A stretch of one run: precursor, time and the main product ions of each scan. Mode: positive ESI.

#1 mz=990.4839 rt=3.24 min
mz_array <- c(129.075, 217.114, 226.137, 227.140, 279.119, 340.122, 341.171, 389.211, 459.202, 470.271, 487.198, 504.279, 505.281, 633.339, 712.351, 748.406, 847.420, 857.408, 875.417, 876.421, 877.420, 990.483)
intensity_array <- c(8, 9, 100, 13, 8, 10, 5, 19, 5, 11, 8, 22, 8, 5, 6, 4, 6, 6, 37, 19, 7, 84)

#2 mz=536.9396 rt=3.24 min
mz_array <- c(70.029, 84.047, 86.063, 120.052, 129.075, 136.049, 166.063, 169.110, 181.076, 183.127, 197.108, 211.125, 215.120, 217.115, 226.137, 229.137, 240.117, 245.112, 263.124, 264.127, 326.160, 389.179)
intensity_array <- c(28, 16, 8, 20, 30, 21, 11, 34, 9, 16, 20, 21, 20, 17, 32, 29, 11, 13, 100, 19, 11, 16)

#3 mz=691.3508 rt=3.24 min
mz_array <- c(70.030, 116.042, 120.052, 173.106, 201.104, 213.105, 214.108, 217.115, 229.137, 245.112, 251.106, 332.153, 360.183)
intensity_array <- c(4, 7, 4, 18, 36, 100, 13, 4, 8, 5, 5, 16, 5)

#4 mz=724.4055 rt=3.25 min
mz_array <- c(70.029, 120.053, 155.057, 183.128, 211.125, 217.115, 229.138, 244.113, 245.112, 252.118, 263.123, 326.196, 327.200, 337.213, 338.215, 341.171, 365.209, 366.213, 480.278, 481.281, 609.339, 724.405)
intensity_array <- c(14, 13, 30, 37, 19, 18, 14, 15, 25, 24, 11, 21, 12, 100, 21, 12, 95, 22, 87, 25, 13, 52)

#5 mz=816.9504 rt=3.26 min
mz_array <- c(171.053, 175.096, 183.128, 266.099, 303.200, 326.196, 341.172, 351.193, 352.196, 360.182, 379.189, 380.192, 450.265, 451.268, 464.750, 478.262, 479.265, 521.773, 530.340, 578.314, 591.350, 816.950)
intensity_array <- c(5, 7, 13, 24, 4, 4, 5, 86, 21, 7, 60, 13, 25, 7, 6, 55, 17, 4, 10, 4, 10, 100)

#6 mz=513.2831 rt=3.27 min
mz_array <- c(70.029, 72.045, 86.063, 116.042, 120.052, 167.095, 171.127, 195.093, 199.124, 217.115, 227.086, 229.136, 245.098, 246.101, 342.172, 343.173, 358.203, 427.264, 455.260, 456.262, 472.287, 486.267)
intensity_array <- c(14, 6, 8, 7, 23, 6, 37, 10, 10, 16, 9, 6, 100, 15, 27, 7, 9, 14, 27, 11, 14, 8)

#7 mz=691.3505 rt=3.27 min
mz_array <- c(70.029, 86.026, 86.063, 116.042, 120.052, 129.075, 136.049, 155.058, 171.053, 173.106, 183.128, 201.103, 211.126, 213.105, 214.108, 217.115, 227.085, 229.138, 245.113, 263.123, 332.152, 360.183)
intensity_array <- c(9, 5, 7, 9, 10, 7, 10, 8, 7, 16, 9, 33, 6, 100, 10, 8, 5, 14, 7, 7, 12, 8)

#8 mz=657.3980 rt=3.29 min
mz_array <- c(70.029, 171.127, 197.108, 199.124, 263.124, 264.127, 360.182, 361.186)
intensity_array <- c(5, 9, 6, 15, 61, 10, 100, 28)

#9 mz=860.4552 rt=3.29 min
mz_array <- c(120.053, 171.054, 189.066, 244.113, 263.123, 318.133, 341.172, 342.158, 360.182, 361.183, 389.174, 431.221, 474.267, 502.261, 514.265, 531.289, 559.285, 644.377, 645.383, 672.372, 673.375, 860.453)
intensity_array <- c(26, 33, 52, 20, 38, 36, 34, 26, 48, 56, 29, 26, 22, 32, 21, 21, 39, 59, 24, 100, 46, 98)

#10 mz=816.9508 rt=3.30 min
mz_array <- c(70.029, 86.063, 120.052, 171.054, 183.127, 189.067, 230.096, 263.125, 266.099, 341.172, 351.193, 352.197, 360.182, 361.186, 362.189, 379.189, 380.189, 450.266, 478.261, 479.266, 813.478, 816.952)
intensity_array <- c(25, 27, 24, 21, 24, 18, 43, 64, 26, 23, 100, 25, 86, 61, 28, 69, 21, 34, 63, 22, 18, 62)

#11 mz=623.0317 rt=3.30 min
mz_array <- c(120.052, 183.127, 189.067, 263.124, 269.922, 287.934, 289.929, 331.944, 351.951, 353.946, 373.956, 393.963, 413.970, 415.966, 455.982, 457.978, 475.989, 477.985, 540.003, 541.007, 558.015, 623.032)
intensity_array <- c(5, 5, 5, 5, 4, 5, 6, 14, 10, 5, 6, 23, 14, 14, 20, 7, 23, 40, 100, 11, 33, 84)

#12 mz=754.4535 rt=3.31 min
mz_array <- c(169.111, 197.108, 263.124, 264.127, 296.184, 297.187, 360.183, 361.186, 367.262, 395.258, 492.314, 754.453)
intensity_array <- c(11, 25, 26, 4, 37, 7, 100, 24, 5, 13, 5, 12)

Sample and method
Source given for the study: Skin microbe isolates
Mass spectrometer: impact HD
Sample: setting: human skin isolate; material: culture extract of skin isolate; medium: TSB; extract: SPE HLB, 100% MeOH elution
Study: Human Skin Microbiome Isolates
MassIVE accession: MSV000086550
